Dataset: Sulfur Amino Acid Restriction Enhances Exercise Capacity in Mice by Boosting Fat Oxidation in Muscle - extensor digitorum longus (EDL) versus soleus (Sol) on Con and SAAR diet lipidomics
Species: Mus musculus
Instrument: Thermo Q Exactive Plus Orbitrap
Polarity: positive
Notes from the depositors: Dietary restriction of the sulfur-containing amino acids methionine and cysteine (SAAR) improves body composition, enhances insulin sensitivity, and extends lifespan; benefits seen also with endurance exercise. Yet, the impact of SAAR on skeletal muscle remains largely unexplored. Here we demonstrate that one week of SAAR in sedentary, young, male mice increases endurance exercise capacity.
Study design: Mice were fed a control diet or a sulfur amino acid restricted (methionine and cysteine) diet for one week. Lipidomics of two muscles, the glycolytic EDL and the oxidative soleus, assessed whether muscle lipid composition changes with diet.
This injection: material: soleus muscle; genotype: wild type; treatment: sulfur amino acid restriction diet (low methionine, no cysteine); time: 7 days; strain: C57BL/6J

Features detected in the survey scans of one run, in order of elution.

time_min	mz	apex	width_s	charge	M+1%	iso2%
6.07	394.222	1.2e6	35	-	-	-
6.07	438.259	5.7e5	24	-	-	-
6.07	673.383	5.3e5	40	-	-	-
6.07	620.400	3.4e5	14	-	-	-
6.07	586.332	3.1e5	21	-	-	-
6.07	578.389	3.0e5	29	-	-	-
6.09	287.164	4.0e5	21	-	-	-
6.09	511.251	3.7e5	41	-	-	-
6.09	443.263	3.1e5	14	-	-	-
6.11	358.258	4.5e5	36	-	-	-
6.11	576.300	3.2e5	18	-	-	-
6.11	631.330	3.1e5	27	-	-	-
6.14	449.293	4.8e5	15	-	-	-
6.18	342.190	7.6e5	24	-	-	-
6.18	348.237	3.6e5	7	-	-	-
6.21	267.158	1.8e6	31	-	-	-
6.21	716.406	1.3e6	43	-	-	-
6.21	293.138	4.3e5	15	-	-	-
6.21	627.297	4.1e5	8	-	-	-
6.23	630.332	2.4e6	22	-	-	-
6.23	642.369	2.4e6	45	1	33	-
6.23	753.350	2.3e6	14	1	32	-
6.23	896.468	2.3e6	10	1	43	-
6.23	704.369	1.2e6	19	-	-	-
6.23	253.179	1.2e6	32	-	-	-
6.23	827.387	8.5e5	11	-	-	-
6.23	778.405	7.3e5	14	-	-	-
6.23	970.504	6.1e5	7	-	-	-
6.23	261.184	3.9e5	31	-	-	-
6.25	556.296	3.0e6	26	-	-	-
6.25	756.437	1.5e6	54	1	45	-
6.25	567.312	1.3e6	25	-	-	-
6.25	802.442	1.0e6	26	-	-	-
6.25	702.390	1.0e6	15	-	-	-
6.25	730.421	1.0e6	29	-	-	-
6.25	876.479	5.1e5	15	-	-	-
6.25	641.348	4.7e5	17	-	-	-
6.25	774.447	4.5e5	18	-	-	-
6.25	474.342	4.1e5	36	-	-	-
6.27	628.353	3.0e6	21	1	33	-
6.27	670.400	1.0e6	24	-	-	-
6.27	700.411	9.6e5	39	-	-	-
6.27	742.385	5.6e5	35	-	-	-
6.27	717.409	4.9e5	36	-	-	-
6.27	774.411	4.2e5	10	-	-	-
6.27	820.453	3.9e5	36	-	-	-
6.30	656.384	2.5e6	22	1	32	-
6.30	728.406	1.9e6	29	1	38	-
6.30	626.374	1.7e6	43	1	33	-
6.30	672.379	1.7e6	45	-	-	-
6.30	652.353	1.6e6	45	-	-	-
6.30	621.251	7.0e5	13	-	-	-
6.30	733.361	5.6e5	28	-	-	-
6.30	353.172	5.3e5	6	-	-	-
6.32	598.343	2.9e6	42	1	29	-
6.32	596.364	2.4e6	24	1	30	-
6.32	416.263	2.2e6	46	-	-	-
6.32	564.301	2.1e6	53	-	-	-
6.32	612.358	1.6e6	38	-	-	-
6.32	640.390	1.2e6	29	-	-	-
6.32	880.473	1.2e6	14	1	52	-
6.32	740.442	1.1e6	46	-	-	-
6.32	547.215	9.7e5	14	-	-	-
6.32	668.348	8.3e5	58	-	-	-
6.32	878.458	7.9e5	14	-	-	-
6.32	708.379	7.8e5	46	-	-	-
6.32	811.392	7.4e5	11	-	-	-
6.32	659.324	7.0e5	33	-	-	-
6.32	800.427	7.0e5	39	-	-	-
6.32	452.284	6.8e5	31	-	-	-
6.32	650.337	6.1e5	53	-	-	-
6.32	662.410	6.0e5	61	-	-	-
6.32	758.416	5.9e5	28	-	-	-
6.32	587.303	5.8e5	49	-	-	-
6.32	643.329	5.7e5	28	-	-	-
6.32	654.405	5.2e5	32	-	-	-
6.32	724.374	5.1e5	26	-	-	-
6.32	661.340	4.9e5	38	-	-	-
6.34	654.369	2.8e6	26	1	35	-
6.34	638.374	2.0e6	49	1	33	-
6.34	638.338	1.8e6	58	1	33	-
6.34	737.356	1.8e6	14	1	38	-
6.34	804.421	1.5e6	21	1	38	-
6.34	610.343	1.5e6	49	-	-	-
6.34	341.232	1.4e6	12	-	-	-
6.34	712.411	1.3e6	45	1	40	-
6.34	598.307	1.2e6	25	-	-	-
6.34	726.390	1.1e6	40	-	-	-
6.34	344.242	1.0e6	28	-	-	-
6.34	610.379	9.8e5	51	-	-	-
6.34	786.447	9.4e5	35	-	-	-
6.34	506.259	9.2e5	56	-	-	-
6.34	686.395	7.9e5	24	-	-	-
6.34	858.468	6.2e5	32	-	-	-
6.34	602.353	5.4e5	75	-	-	-
6.34	860.484	5.3e5	14	-	-	-
6.34	735.340	5.2e5	14	-	-	-
6.37	663.319	2.9e6	18	1	32	-
6.37	578.317	1.6e6	50	-	-	-
6.37	626.337	1.4e6	29	-	-	-
